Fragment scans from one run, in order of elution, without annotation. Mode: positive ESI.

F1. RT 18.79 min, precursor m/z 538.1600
**abundant, above 25% of base peak** 149.045, 281.051, 282.052, 283.049, 299.062, 300.063, 301.059, 417.035
**less abundant, 5-25%** 147.066, 151.042, 221.085, 328.964, 343.016, 346.975

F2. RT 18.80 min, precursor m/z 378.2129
**abundant, above 25% of base peak** 97.061, 99.062, 113.085, 115.095, 123.134, 157.133, 248.171, 318.236, 343.232, 360.244, 361.234
**less abundant, 5-25%** 95.128, 336.277, 342.219

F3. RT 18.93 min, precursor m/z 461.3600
**abundant, above 25% of base peak** 99.120, 141.067, 155.188, 289.079, 303.088, 307.215, 321.111, 443.254, 444.207
**less abundant, 5-25%** 149.004, 255.042, 401.109, 403.169, 426.205

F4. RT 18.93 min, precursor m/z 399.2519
**abundant, above 25% of base peak** 199.073
**less abundant, 5-25%** 98.984, 101.096, 123.042, 125.000, 143.011, 267.121, 299.162, 381.316
**low abundance, below 5%** 111.044, 183.063, 195.099, 296.295, 353.319

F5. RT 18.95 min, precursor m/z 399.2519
**abundant, above 25% of base peak** 299.125
**less abundant, 5-25%** 199.076, 381.273, 399.253
**low abundance, below 5%** 225.067, 255.158, 269.157, 311.231, 339.032, 353.247

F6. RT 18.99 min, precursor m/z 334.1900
**abundant, above 25% of base peak** 97.065, 99.044, 101.060, 113.060, 115.076, 123.081, 126.955, 131.071, 165.984, 169.086, 175.945, 215.129, 220.231

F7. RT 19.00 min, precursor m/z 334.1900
**abundant, above 25% of base peak** 101.054, 109.122, 157.170, 171.200, 274.198, 316.213, 317.184
**less abundant, 5-25%** 113.144, 115.132, 149.139, 169.148, 204.243, 215.214, 299.234

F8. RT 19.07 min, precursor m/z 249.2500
**abundant, above 25% of base peak** 118.101, 132.136
**less abundant, 5-25%** 231.133
**low abundance, below 5%** 123.121, 163.200, 187.086, 189.133, 191.120, 193.133, 203.127, 207.143, 213.194, 221.187, 232.148

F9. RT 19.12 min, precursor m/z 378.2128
**abundant, above 25% of base peak** 99.135, 113.041, 115.102, 123.118, 157.165, 248.172, 318.250, 360.237, 361.273
**less abundant, 5-25%** 141.082, 155.167, 332.321, 336.189, 343.216

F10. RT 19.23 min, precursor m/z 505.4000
**abundant, above 25% of base peak** 487.312, 505.401
**less abundant, 5-25%** 417.351, 445.395, 447.214, 469.397, 488.267, 497.204
**low abundance, below 5%** 375.150, 405.311, 429.392, 443.189, 461.312, 470.342

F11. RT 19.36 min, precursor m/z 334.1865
**abundant, above 25% of base peak** 97.025, 101.135, 171.216, 316.239, 317.158
**less abundant, 5-25%** 113.115, 115.042, 123.154, 149.110, 156.992, 169.087, 215.121, 274.280, 299.129

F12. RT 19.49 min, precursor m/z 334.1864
**abundant, above 25% of base peak** 316.215, 317.116
**less abundant, 5-25%** 99.118, 101.110, 109.099, 111.099, 113.063, 115.040, 157.112, 169.093, 171.114, 215.200, 274.141, 299.247

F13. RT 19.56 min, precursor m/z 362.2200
**abundant, above 25% of base peak** 344.291, 345.189
**less abundant, 5-25%** 101.105, 113.136, 115.106, 123.134, 157.079, 302.167, 303.189, 316.322, 326.353, 327.269, 343.290
**low abundance, below 5%** 165.001

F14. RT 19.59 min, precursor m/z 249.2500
**abundant, above 25% of base peak** 118.108, 132.108
**less abundant, 5-25%** 231.145
**low abundance, below 5%** 123.131, 161.172, 175.163, 187.110, 189.110, 191.106, 193.115, 203.258, 207.166, 213.234, 221.181

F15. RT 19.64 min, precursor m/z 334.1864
**abundant, above 25% of base peak** 149.036, 157.049, 169.209, 171.141, 215.213, 274.234, 299.242, 316.179, 317.240
**less abundant, 5-25%** 113.123, 115.085, 123.158, 141.152, 167.142

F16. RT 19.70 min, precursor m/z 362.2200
**abundant, above 25% of base peak** 344.224, 345.173
**less abundant, 5-25%** 99.108, 113.040, 123.134, 141.029, 156.955, 285.142, 295.289, 302.244, 327.099
**low abundance, below 5%** 115.118, 243.213, 317.206

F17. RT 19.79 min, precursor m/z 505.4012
**abundant, above 25% of base peak** 445.395, 487.328, 488.337
**less abundant, 5-25%** 375.304, 417.270, 429.306, 431.287, 443.365, 447.347, 459.416, 461.322, 469.268, 470.416, 496.666

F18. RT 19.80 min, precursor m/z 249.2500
**abundant, above 25% of base peak** 118.117, 132.128
**less abundant, 5-25%** 203.153, 231.167
**low abundance, below 5%** 123.123, 137.125, 175.220, 189.206, 191.159, 193.154, 205.129, 207.159, 213.215, 221.140

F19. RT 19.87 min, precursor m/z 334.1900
**abundant, above 25% of base peak** 101.128, 113.130, 115.077, 169.155, 171.100, 215.193, 299.198, 316.201, 317.260
**less abundant, 5-25%** 99.057, 111.119, 149.104, 157.133, 274.116

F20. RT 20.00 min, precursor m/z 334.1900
**abundant, above 25% of base peak** 97.106, 115.139, 157.094, 169.205, 215.158, 274.233, 316.269, 317.219
**less abundant, 5-25%** 99.069, 111.132, 113.039, 149.041, 299.172, 306.312

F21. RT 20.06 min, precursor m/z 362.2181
**abundant, above 25% of base peak** 344.319, 345.235
**less abundant, 5-25%** 97.024, 99.054, 113.138, 115.102, 123.158, 132.123, 157.131, 181.074, 295.368, 302.208, 318.203, 327.229

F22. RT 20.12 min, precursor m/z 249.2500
**abundant, above 25% of base peak** 118.115, 132.098, 231.154
**low abundance, below 5%** 123.167, 175.188, 187.193, 189.166, 191.153, 203.146, 205.210, 207.145, 213.148, 221.125, 232.140

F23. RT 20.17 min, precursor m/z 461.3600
**abundant, above 25% of base peak** 99.079, 141.097, 155.145, 289.079, 303.079, 307.137, 443.244, 444.201
**less abundant, 5-25%** 113.135, 321.194, 401.265, 403.170, 425.295, 426.209

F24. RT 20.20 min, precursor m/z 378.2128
**abundant, above 25% of base peak** 97.052, 99.075, 111.096, 113.037, 115.088, 157.051, 248.097, 318.152, 360.264, 361.175
**less abundant, 5-25%** 101.141, 123.089, 141.159, 343.256

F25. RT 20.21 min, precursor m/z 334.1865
**abundant, above 25% of base peak** 97.065, 99.044, 101.060, 109.064, 113.060, 115.075, 123.080, 131.071, 131.993, 169.086, 215.128, 274.156, 305.054, 316.187

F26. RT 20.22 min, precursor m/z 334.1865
**abundant, above 25% of base peak** 171.136, 316.252, 317.143
**less abundant, 5-25%** 99.104, 109.125, 113.108, 115.013, 149.034, 157.129, 167.021, 215.112, 274.245, 276.205, 299.225

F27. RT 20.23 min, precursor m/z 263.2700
**abundant, above 25% of base peak** 132.135
**less abundant, 5-25%** 245.155
**low abundance, below 5%** 146.194, 203.119, 205.167, 217.205, 221.170, 235.220

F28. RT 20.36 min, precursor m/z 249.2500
**abundant, above 25% of base peak** 118.113, 132.105
**less abundant, 5-25%** 231.108
**low abundance, below 5%** 121.127, 123.151, 165.173, 175.164, 187.190, 191.199, 203.222, 207.179, 213.224, 221.239, 232.169

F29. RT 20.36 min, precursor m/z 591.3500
**abundant, above 25% of base peak** 97.101, 99.044, 113.059, 121.066, 123.042, 123.081, 133.086, 151.149, 165.091, 195.100, 255.121, 291.232, 363.182, 573.560

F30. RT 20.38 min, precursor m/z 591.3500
**abundant, above 25% of base peak** 461.392, 533.384, 573.455, 574.434
**less abundant, 5-25%** 255.245, 309.197, 405.353, 503.453, 517.269, 529.421, 531.386, 545.772, 555.465, 556.364

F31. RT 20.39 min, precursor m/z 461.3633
**abundant, above 25% of base peak** 149.024
**less abundant, 5-25%** 138.876, 167.034, 255.120, 269.136, 329.158, 387.171
**low abundance, below 5%** 95.085, 97.064, 167.143, 268.149, 294.837, 305.063, 450.686

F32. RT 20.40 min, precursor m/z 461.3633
**abundant, above 25% of base peak** 85.098, 99.077, 141.177, 155.112, 289.129, 303.186, 307.165, 443.246, 444.233
**less abundant, 5-25%** 255.049, 321.177, 401.190, 403.163, 442.472

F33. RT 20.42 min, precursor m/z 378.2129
**abundant, above 25% of base peak** 97.074, 99.104, 115.064, 156.962, 360.294, 361.153
**less abundant, 5-25%** 101.102, 113.143, 123.057, 141.101, 248.134, 317.741, 318.369, 343.177

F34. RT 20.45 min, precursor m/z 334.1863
**abundant, above 25% of base peak** 215.215, 316.238, 317.246
**less abundant, 5-25%** 99.125, 101.090, 111.135, 113.140, 115.064, 141.181, 157.114, 167.112, 169.104, 171.174, 299.310

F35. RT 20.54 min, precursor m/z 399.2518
**abundant, above 25% of base peak** 299.154
**less abundant, 5-25%** 199.064, 381.294, 399.246
**low abundance, below 5%** 225.138, 255.144, 267.216, 339.165, 353.281, 363.356

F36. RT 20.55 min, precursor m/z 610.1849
**abundant, above 25% of base peak** 221.085, 355.071
**less abundant, 5-25%** 149.045, 239.096, 267.000, 281.052, 285.010, 299.062, 400.986, 415.038
**low abundance, below 5%** 147.066, 326.967, 344.978, 418.997

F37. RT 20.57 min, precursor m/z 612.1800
**abundant, above 25% of base peak** 221.085, 355.071, 356.072, 357.069
**less abundant, 5-25%** 149.045, 222.085, 223.081, 281.051, 283.049, 285.010, 287.007, 299.062, 402.984, 417.035

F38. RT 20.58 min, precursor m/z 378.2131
**abundant, above 25% of base peak** 99.127, 113.061, 115.138, 141.047, 157.111, 318.335, 360.110, 361.179
**less abundant, 5-25%** 97.041, 101.109, 111.094, 123.050, 248.116, 343.103

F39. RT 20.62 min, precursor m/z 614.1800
**abundant, above 25% of base peak** 223.082, 356.072, 357.068, 358.068, 359.065
**less abundant, 5-25%** 149.045, 221.085, 255.232, 281.052, 283.048, 283.264, 287.007, 301.059, 355.069

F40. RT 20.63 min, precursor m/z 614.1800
**abundant, above 25% of base peak** 356.104, 357.064, 358.020, 359.029
**less abundant, 5-25%** 283.057, 355.088, 373.075, 581.075, 596.544, 597.365
**low abundance, below 5%** 221.104, 223.020, 374.090, 375.138

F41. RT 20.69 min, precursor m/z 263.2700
**abundant, above 25% of base peak** 132.133
**less abundant, 5-25%** 245.155
**low abundance, below 5%** 123.048, 167.126, 203.158, 205.037, 217.196, 219.129, 221.008, 227.131, 235.217

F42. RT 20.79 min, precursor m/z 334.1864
**abundant, above 25% of base peak** 316.229, 317.144
**less abundant, 5-25%** 109.039, 111.076, 113.062, 115.119, 123.002, 131.114, 157.162, 167.080, 171.053, 215.162, 299.085, 306.183

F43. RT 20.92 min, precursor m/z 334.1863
**abundant, above 25% of base peak** 97.036, 316.244, 317.143
**less abundant, 5-25%** 101.071, 109.123, 113.074, 149.185, 156.962, 169.190, 171.218, 204.187, 215.194, 257.222, 299.262

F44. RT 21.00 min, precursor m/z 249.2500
**abundant, above 25% of base peak** 118.096, 132.114
**less abundant, 5-25%** 231.159
**low abundance, below 5%** 123.123, 137.165, 161.060, 189.147, 191.188, 193.167, 203.103, 207.120, 213.191, 221.268, 232.209

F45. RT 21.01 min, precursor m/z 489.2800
**abundant, above 25% of base peak** 133.086, 317.105, 335.118
**less abundant, 5-25%** 123.042, 123.081, 123.118, 197.080, 204.980, 209.080, 222.993, 269.138, 297.131, 328.255, 377.130

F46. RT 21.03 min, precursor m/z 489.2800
**abundant, above 25% of base peak** 317.099, 377.048, 429.194, 471.334, 472.248, 480.822
**less abundant, 5-25%** 297.283, 328.250, 359.235, 401.122, 431.254, 445.347, 453.221, 454.300

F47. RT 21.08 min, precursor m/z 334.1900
**abundant, above 25% of base peak** 95.085, 97.065, 99.044, 101.060, 109.065, 113.060, 115.075, 123.080, 131.071, 157.086, 169.086, 215.128, 316.189, 331.187

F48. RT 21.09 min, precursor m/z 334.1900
**abundant, above 25% of base peak** 215.097, 274.142, 299.313, 316.269, 317.131
**less abundant, 5-25%** 97.119, 109.145, 111.109, 115.060, 123.113, 149.169, 157.059, 169.090, 171.148

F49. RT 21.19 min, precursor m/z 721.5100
**abundant, above 25% of base peak** 721.501
**less abundant, 5-25%** 477.322, 591.327, 661.509, 663.533, 703.535, 704.652
**low abundance, below 5%** 381.018, 447.169, 475.251, 563.403, 574.818, 607.409, 685.426

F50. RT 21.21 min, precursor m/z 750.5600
**abundant, above 25% of base peak** 283.254, 663.551, 690.498, 715.448, 731.787, 732.782, 733.658
**less abundant, 5-25%** 311.240, 620.531, 661.666, 662.761, 689.564, 692.494, 742.147

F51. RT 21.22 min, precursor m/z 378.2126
**abundant, above 25% of base peak** 97.130, 99.112, 113.110, 115.084, 123.119, 318.161, 360.242, 361.131
**less abundant, 5-25%** 101.045, 141.100, 157.115, 248.233, 332.192, 343.196

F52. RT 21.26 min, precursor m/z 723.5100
**abundant, above 25% of base peak** 593.431, 663.483, 664.517, 705.561, 706.527
**less abundant, 5-25%** 405.300, 479.309, 535.389, 635.424, 649.507, 662.855, 665.302, 704.744, 714.676

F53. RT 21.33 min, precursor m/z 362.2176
**abundant, above 25% of base peak** 344.164, 345.174
**less abundant, 5-25%** 97.125, 99.057, 101.115, 113.052, 115.129, 123.145, 157.091, 169.054, 302.183, 305.164, 327.136
**low abundance, below 5%** 111.082

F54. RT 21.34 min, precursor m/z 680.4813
**abundant, above 25% of base peak** 624.494, 662.467, 663.438
**less abundant, 5-25%** 550.316, 551.545, 566.235, 619.731, 620.372, 621.290, 622.387, 623.467, 636.341, 645.397, 671.834

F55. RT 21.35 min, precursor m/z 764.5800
**abundant, above 25% of base peak** 102.128
**less abundant, 5-25%** 115.076, 255.231, 283.264
**low abundance, below 5%** 97.065, 101.060, 217.896, 269.248, 336.323, 443.979, 485.919, 536.664, 671.924, 718.644

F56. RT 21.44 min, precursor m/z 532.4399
**abundant, above 25% of base peak** 515.393
**less abundant, 5-25%** 497.304, 514.357
**low abundance, below 5%** 274.223, 345.227, 346.337, 359.275, 402.200, 444.149, 455.325, 472.527, 473.184, 474.216, 496.396

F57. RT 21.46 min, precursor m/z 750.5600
**abundant, above 25% of base peak** 750.562
**less abundant, 5-25%** 283.317, 562.356, 620.343, 663.468, 690.510, 692.578, 714.335, 715.410, 731.910, 732.670, 733.548
**low abundance, below 5%** 520.163, 706.363

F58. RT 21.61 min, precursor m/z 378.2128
**abundant, above 25% of base peak** 97.081, 99.097, 115.066, 360.285, 361.247
**less abundant, 5-25%** 101.123, 111.147, 123.164, 141.153, 157.092, 248.259, 318.258, 342.267, 343.280

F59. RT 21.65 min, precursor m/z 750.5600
**abundant, above 25% of base peak** 690.442, 732.508, 733.551
**less abundant, 5-25%** 283.332, 479.316, 493.291, 620.402, 663.619, 665.317, 676.554, 692.541, 706.345, 714.478, 715.465

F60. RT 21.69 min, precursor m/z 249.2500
**abundant, above 25% of base peak** 118.123, 132.121
**less abundant, 5-25%** 231.154
**low abundance, below 5%** 109.135, 135.122, 161.182, 187.201, 189.149, 191.133, 203.164, 207.157, 213.136, 221.239, 232.153

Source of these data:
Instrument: LTQ Velos ETD
Sample: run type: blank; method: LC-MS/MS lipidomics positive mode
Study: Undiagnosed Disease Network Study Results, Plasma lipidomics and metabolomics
